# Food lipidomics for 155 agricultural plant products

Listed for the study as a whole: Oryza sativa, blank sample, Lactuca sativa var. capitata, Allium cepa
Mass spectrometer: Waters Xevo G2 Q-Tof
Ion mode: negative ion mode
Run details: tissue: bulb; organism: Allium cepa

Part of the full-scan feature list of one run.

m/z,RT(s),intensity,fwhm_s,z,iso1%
159.9791,284,4.2e2,2,-,-
1008.6523,284,2.4e2,2,-,-
868.6102,284,1.8e2,3,-,-
814.5698,284,3.6e2,2,-,-
123.0540,284,2.1e2,2,-,-
872.5751,284,1.8e2,2,-,-
485.2863,284,2.2e2,2,-,-
672.4747,285,4.8e2,4,-,-
822.5709,285,3.0e2,2,-,-
197.8028,285,6.9e2,2,-,-
1017.6686,285,4.9e2,3,1,70
692.4377,285,4.1e2,4,-,-
257.8195,285,1.8e2,3,-,-
106.0418,285,2.2e2,4,-,-
821.5689,286,5.1e2,4,-,-
107.0235,286,4.6e2,1,-,-
826.5640,286,3.4e2,3,-,-
822.5601,286,2.6e2,1,-,-
673.4784,286,2.4e2,2,-,-
829.5622,286,3.7e2,2,-,-
832.6075,286,3.6e2,2,-,-
324.7092,286,1.8e2,3,-,-
883.5594,286,5.3e2,2,-,-
847.5808,286,4.7e2,4,-,-
162.8361,286,2.5e2,1,-,-
146.8801,287,2.4e2,2,-,-
695.4626,287,5.6e2,4,-,-
820.5628,287,5.0e2,4,-,-
694.4524,287,5.0e2,7,-,-
802.5475,287,3.4e2,2,-,-
672.4853,287,3.1e2,3,-,-
822.5798,287,2.5e2,3,-,-
856.6047,287,5.1e2,3,-,-
322.7144,287,4.0e2,3,-,-
880.5275,287,3.6e2,1,-,-
672.4605,287,3.3e2,2,-,-
827.5784,287,3.4e2,2,-,-
882.5407,287,2.8e2,2,-,-
844.5691,287,1.9e2,1,-,-
144.8786,288,5.0e2,3,-,-
862.6507,288,3.3e2,2,-,-
913.5973,288,2.2e2,1,-,-
944.5766,288,1.9e2,2,-,-
559.4661,288,3.2e2,3,-,-
912.6058,288,6.4e2,3,-,-
917.6126,288,4.5e2,3,-,-
767.3954,288,1.8e2,2,-,-
974.6279,288,6.1e2,2,-,-
123.0546,288,3.0e2,3,-,-
142.8806,288,3.0e2,4,-,-
716.5317,288,2.8e2,2,-,-
826.5488,289,4.4e2,3,-,-
716.5173,289,2.8e2,2,-,-
878.6344,289,4.8e2,2,-,-
162.8390,289,4.0e2,1,-,-
882.5560,289,3.1e2,2,-,-
219.8488,289,6.8e2,3,-,-
794.5529,289,5.1e2,2,-,-
774.5989,289,2.2e2,2,-,-
261.9980,289,2.1e2,2,-,-
219.8445,290,6.4e2,6,-,-
144.8825,290,5.0e2,3,-,-
840.5722,290,4.0e2,2,-,-
878.6477,290,1.9e2,2,-,-
818.5625,290,2.5e2,2,-,-
324.7207,290,2.5e2,1,-,-
142.8839,290,1.8e2,2,-,-
146.8786,291,3.1e2,2,-,-
851.6056,291,2.4e2,1,-,-
767.4044,291,2.6e2,2,-,-
802.5563,291,4.2e2,3,-,-
912.6147,291,3.3e2,1,-,-
944.5813,291,2.9e2,1,-,-
123.0551,291,2.8e2,2,-,-
187.9399,291,2.1e2,2,-,-
695.4695,291,5.4e2,1,-,-
745.5580,291,3.3e2,1,-,-
869.6086,291,1.8e2,3,-,-
805.5853,292,5.4e2,2,-,-
320.7116,292,4.7e2,2,-,-
261.8943,292,3.7e2,1,-,-
322.7150,292,3.2e2,2,-,-
112.9982,292,2.3e2,2,-,-
101.9308,292,1.9e2,4,-,-
199.8031,292,4.0e2,8,-,-
850.5990,292,3.6e2,1,-,-
160.8400,292,2.6e2,4,-,-
692.4432,293,5.8e2,3,-,-
759.6264,293,5.5e2,2,-,-
744.5530,293,6.2e2,5,-,-
758.6019,293,5.5e2,5,-,-
776.6067,293,5.3e2,4,-,-
1212.7608,293,4.2e2,4,-,-
110.0366,293,2.7e2,2,-,-
1212.7792,293,3.5e2,4,-,-
322.7087,294,3.2e2,2,-,-
856.5448,294,2.6e2,2,-,-
841.5768,294,2.6e2,4,-,-
159.9753,294,2.4e2,3,-,-
231.9307,294,2.4e2,2,-,-
155.8651,294,2.0e2,2,-,-
777.6254,294,3.2e2,4,-,-
767.4028,294,2.7e2,2,1,44
320.7158,294,3.9e2,3,-,-
844.6250,295,3.1e2,2,-,-
121.0406,295,3.3e2,2,-,-
831.5956,295,3.4e2,7,-,-
322.7123,296,4.4e2,2,-,-
826.6316,296,3.0e2,2,-,-
793.4112,296,2.2e2,2,-,-
858.6202,296,3.0e2,1,-,-
123.0578,296,2.3e2,3,-,-
833.5929,296,5.1e2,2,1,32
802.5487,296,4.7e2,2,-,-
1202.7319,296,2.6e2,3,-,-
695.4595,296,5.3e2,7,-,-
221.8414,296,4.6e2,4,-,-
800.6102,296,3.9e2,2,-,-
847.5902,296,2.6e2,2,-,-
769.4150,297,2.7e2,2,-,-
822.5700,297,2.4e2,3,-,-
828.5693,297,6.0e2,6,-,-
831.6067,297,3.9e2,3,-,-
694.4579,297,3.8e2,3,-,-
789.3948,297,3.3e2,2,-,-
130.0387,297,2.4e2,1,-,-
195.8081,297,5.4e2,3,-,-
840.5731,297,3.7e2,5,-,-
261.8863,297,3.3e2,2,-,-
545.4144,297,2.5e2,3,-,-
767.4134,297,2.5e2,2,-,-
144.8787,297,3.8e2,3,-,-
856.5230,297,2.4e2,2,-,-
840.5828,298,3.1e2,5,-,-
200.8592,298,2.8e2,2,-,-
257.8117,298,2.3e2,2,-,-
699.4932,298,2.1e2,2,-,-
148.0510,298,1.9e2,2,-,-
956.6094,298,4.8e2,2,-,-
695.4704,298,4.0e2,3,-,-
843.6047,298,3.5e2,2,-,-
137.0087,298,6.1e2,1,-,-
842.6333,298,5.1e2,4,1,62
177.9006,298,2.6e2,3,-,-
841.5818,299,2.6e2,1,-,-
821.5699,299,2.4e2,2,-,-
860.6220,299,2.5e2,1,-,-
828.5830,299,6.3e2,2,-,-
931.6104,299,2.2e2,3,-,-
823.5700,300,1.8e2,2,-,-
286.7557,300,2.5e2,3,-,-
182.8342,300,1.9e2,3,-,-
187.9418,301,4.2e2,2,-,-
255.8250,301,3.4e2,2,-,-
696.4620,301,3.3e2,2,-,-
830.5836,301,6.2e2,3,-,-
672.4669,301,4.5e2,2,-,-
697.4643,301,3.6e2,3,-,-
221.8398,301,3.2e2,4,-,-
848.5806,301,2.2e2,3,-,-
829.5716,301,3.8e2,3,-,-
195.8107,301,6.5e2,9,-,-
864.6472,301,4.1e2,2,-,-
953.5306,301,3.1e2,2,-,-
789.3872,301,2.0e2,1,-,-
828.6549,302,2.7e2,2,-,-
874.6599,302,5.7e2,3,-,-
802.5569,302,3.6e2,2,-,-
767.4212,302,2.7e2,2,-,-
162.8386,302,2.5e2,2,-,-
673.4709,302,2.2e2,4,-,-
324.7137,302,2.0e2,2,-,-
761.6119,302,4.9e2,2,-,-
954.5311,302,4.5e2,2,-,-
127.0493,302,4.0e2,1,-,-
829.6435,303,2.1e2,2,-,-
134.0354,303,1.8e2,2,-,-
770.5623,303,5.1e2,3,-,-
257.8197,303,4.1e2,2,-,-
926.6147,303,2.8e2,4,-,-
692.4358,303,4.8e2,1,-,-
860.5505,303,2.0e2,3,-,-
760.6323,303,6.5e2,4,-,-
859.6308,303,5.9e2,2,-,-
167.8807,303,2.0e2,2,-,-
843.5913,304,4.9e2,3,-,-
865.6436,304,2.5e2,2,-,-
695.4621,304,5.8e2,4,-,-
829.5878,304,3.6e2,3,-,-
762.6176,304,2.8e2,2,-,-
840.5690,304,3.6e2,2,-,-
144.8788,304,3.1e2,4,-,-
769.4320,304,2.0e2,2,-,-
828.5681,305,6.2e2,3,-,-
153.8660,305,2.5e2,2,-,-
199.8087,305,4.3e2,2,-,-
804.5786,306,5.5e2,4,-,-
859.6342,306,2.4e2,2,-,-
142.8811,306,5.3e2,3,-,-
953.5286,306,4.6e2,3,-,-
136.0505,306,2.8e2,2,-,-
854.5535,306,1.9e2,2,-,-
187.9423,306,3.6e2,1,-,-
219.9450,306,3.1e2,2,-,-
182.8370,306,2.0e2,4,-,-
802.5593,307,4.0e2,3,-,-
828.5811,307,3.6e2,3,-,-
106.0405,307,3.5e2,8,-,-
826.6351,307,2.5e2,3,-,-
695.4577,307,6.4e2,1,-,-
221.8429,307,3.9e2,4,-,-
601.5306,307,5.5e2,2,-,-
322.7126,307,4.4e2,2,-,-
868.5886,307,2.6e2,2,-,-
673.4788,307,2.4e2,3,-,-
804.5653,308,5.2e2,3,-,-
144.8805,308,4.4e2,2,-,-
697.4725,308,2.5e2,3,-,-
601.5242,309,5.1e2,4,-,-
724.5314,309,3.7e2,3,-,-
727.4039,309,2.4e2,2,-,-
160.8408,309,2.2e2,2,-,-
101.9337,309,3.4e2,3,-,-
600.5209,309,3.8e2,2,-,-
826.6260,309,2.1e2,2,-,-
830.5772,310,4.5e2,4,-,-
672.4609,310,3.4e2,3,-,-
695.4761,310,3.3e2,2,-,-
162.8394,310,2.4e2,2,-,-
723.5300,310,3.6e2,2,-,-
789.3957,310,2.7e2,3,-,-
255.8221,310,2.7e2,5,-,-
107.0237,310,2.2e2,2,-,-
828.5692,311,4.2e2,2,-,-
696.4567,311,2.1e2,2,-,-
137.0092,311,2.0e2,2,-,-
697.4792,311,3.1e2,2,-,-
856.6437,311,4.0e2,2,-,-
157.9334,311,1.9e2,1,-,-
940.5526,311,5.9e2,2,-,-
672.4735,311,4.9e2,3,-,-
177.9012,311,1.9e2,3,-,-
318.7226,312,2.0e2,2,-,-
767.4222,312,4.1e2,2,-,-
858.6145,312,3.5e2,3,-,-
134.0316,312,2.3e2,4,-,-
989.4704,312,1.8e2,2,-,-
395.3930,313,3.6e2,1,-,-
692.4344,313,3.3e2,3,-,-
802.5514,313,3.3e2,1,-,-
805.5862,313,2.2e2,2,-,-
929.5054,313,3.8e2,2,-,-
694.4523,313,3.3e2,2,-,-
123.0566,313,2.3e2,7,-,-
927.4970,313,2.1e2,2,-,-
1005.5339,313,1.8e2,4,-,-
954.5249,313,4.2e2,4,-,-
946.6517,313,3.4e2,1,-,-
136.0527,313,2.0e2,2,-,-
955.5413,313,2.4e2,3,-,-
320.7129,314,4.2e2,4,-,-
485.2744,314,2.8e2,2,-,-
109.0442,314,6.8e2,2,-,-
697.4814,314,4.2e2,1,-,-
1051.5085,314,3.1e2,3,-,-
182.8370,314,2.4e2,3,-,-
157.9279,314,1.9e2,1,-,-
831.6043,314,1.8e2,2,-,-
195.8107,314,6.5e2,3,-,-
144.8856,315,5.5e2,3,-,-
926.6977,315,3.4e2,4,-,-
976.5258,315,2.9e2,2,-,-
998.5639,315,2.8e2,2,-,-
187.9437,315,2.2e2,3,-,-
1021.5387,315,2.2e2,2,-,-
318.7146,315,5.0e2,2,-,-
907.6820,315,3.3e2,4,-,-
219.8436,315,4.7e2,2,-,-
255.8222,315,4.2e2,2,-,-
831.5832,315,3.2e2,3,-,-
945.6302,315,2.6e2,2,-,-
826.5586,315,2.6e2,4,-,-
829.5881,315,2.3e2,1,-,-
261.8928,315,2.0e2,2,-,-
322.7133,316,5.1e2,3,-,-
957.6678,316,4.3e2,2,-,-
844.5764,316,4.3e2,2,-,-
162.8419,316,2.2e2,2,-,-
148.0534,316,2.0e2,3,-,-
891.6884,316,4.1e2,2,-,-
804.5693,316,3.2e2,5,-,-
956.6660,316,3.0e2,3,-,-
1003.6557,316,6.2e2,4,-,-
767.4052,316,3.7e2,3,-,-
931.7088,316,2.5e2,2,-,-
101.9323,316,2.0e2,3,-,-
120.0542,316,3.4e2,2,-,-
1022.5263,317,4.3e2,3,-,-
106.0419,317,2.1e2,2,-,-
695.4586,317,6.1e2,3,-,-
784.5768,317,5.9e2,2,-,-
940.5238,317,5.4e2,1,-,-
942.6364,317,3.0e2,2,-,-
956.6775,317,2.7e2,2,-,-
830.5941,317,2.5e2,3,-,-
881.6409,317,4.6e2,2,-,-
1004.6566,317,3.5e2,5,-,-
797.5827,317,3.0e2,1,-,-
692.4329,318,4.1e2,3,-,-
843.6777,318,5.4e2,2,-,-
672.4764,318,2.6e2,4,-,-
320.7162,318,5.6e2,4,-,-
195.8090,318,6.4e2,3,-,-
529.4308,318,3.6e2,4,-,-
672.4642,318,3.5e2,7,-,-
162.8422,318,2.5e2,2,-,-
879.6424,319,6.5e2,1,-,-
324.7158,319,5.1e2,1,-,-
673.4804,319,3.1e2,4,-,-
1046.7017,319,3.6e2,2,-,-
221.8455,319,2.3e2,3,-,-
1002.6347,319,2.7e2,2,-,-
106.0381,320,3.5e2,1,-,-
940.6519,320,2.8e2,1,-,-
939.5458,320,2.1e2,1,-,-
159.9725,320,2.0e2,1,-,-
124.0530,320,2.6e2,3,-,-
130.0428,320,2.0e2,2,-,-
123.0529,320,3.9e2,2,-,-
830.5882,320,3.6e2,3,-,-
692.4444,321,5.0e2,3,-,-
137.0112,321,2.1e2,2,-,-
868.6124,321,4.0e2,2,-,-
134.0333,322,3.1e2,3,-,-
322.7196,322,2.8e2,2,-,-
878.6464,322,1.9e2,3,-,-
698.4907,322,3.3e2,1,-,-
872.6849,322,6.0e2,4,-,-
840.5827,322,1.8e2,2,-,-
938.5424,323,3.7e2,2,-,-
160.8421,323,3.5e2,2,-,-
159.9755,323,3.4e2,2,-,-
873.6777,323,3.1e2,2,-,-
858.6133,323,3.1e2,2,-,-
772.5867,323,2.5e2,3,-,-
144.9222,323,1.8e2,2,-,-
697.4838,324,3.5e2,6,-,-
221.8459,324,1.9e2,1,-,-
830.6522,324,2.6e2,3,-,-
732.4415,324,2.5e2,2,-,-
888.6532,324,1.8e2,2,-,-
856.6119,324,5.9e2,3,-,-
734.4631,324,3.9e2,2,-,-
863.6424,324,3.6e2,3,1,61
123.0552,324,2.7e2,1,-,-
601.4757,324,2.6e2,3,-,-
683.5985,324,2.0e2,2,-,-
845.5958,325,6.9e2,1,-,-
221.8349,325,4.2e2,2,-,-
107.0255,325,2.2e2,2,-,-
896.6255,325,2.0e2,3,-,-
672.4666,325,3.7e2,4,-,-
987.6425,325,3.5e2,1,-,-
672.5712,325,3.2e2,3,-,-
137.0069,325,4.7e2,2,-,-
699.5907,325,4.4e2,2,-,-
889.6685,325,3.3e2,2,-,-
682.6047,325,3.0e2,4,-,-
824.6589,325,2.8e2,3,-,-
985.6258,325,2.3e2,2,-,-
142.8811,325,6.2e2,5,-,-
825.6606,325,4.7e2,2,-,-
199.8094,325,2.9e2,2,-,-
162.8398,325,2.1e2,3,-,-
804.5600,325,1.9e2,2,-,-
984.6404,326,6.4e2,2,-,-
767.4108,326,5.0e2,3,-,-
219.9515,326,2.2e2,2,-,-
887.6468,326,5.1e2,4,-,-
890.6819,326,2.4e2,2,-,-
136.0511,326,2.0e2,3,-,-
692.4304,326,3.9e2,1,-,-
146.9627,326,3.1e2,2,-,-
891.6856,326,2.4e2,2,-,-
732.4442,327,3.0e2,2,-,-
861.6394,327,6.4e2,4,-,-
109.0424,327,5.6e2,1,-,-
187.9445,327,3.6e2,2,-,-
880.6610,327,2.2e2,2,-,-
320.7172,327,4.4e2,3,-,-
940.5668,327,3.3e2,2,-,-
942.5289,327,2.2e2,2,-,-
789.4159,327,3.0e2,2,-,-
863.6235,327,2.3e2,2,-,-
729.4195,328,5.0e2,1,-,-
830.5893,328,4.6e2,3,-,-
673.4689,328,3.8e2,2,-,-
255.8225,328,2.3e2,3,-,-
144.8785,328,1.8e2,2,-,-
697.4747,328,3.9e2,3,-,-
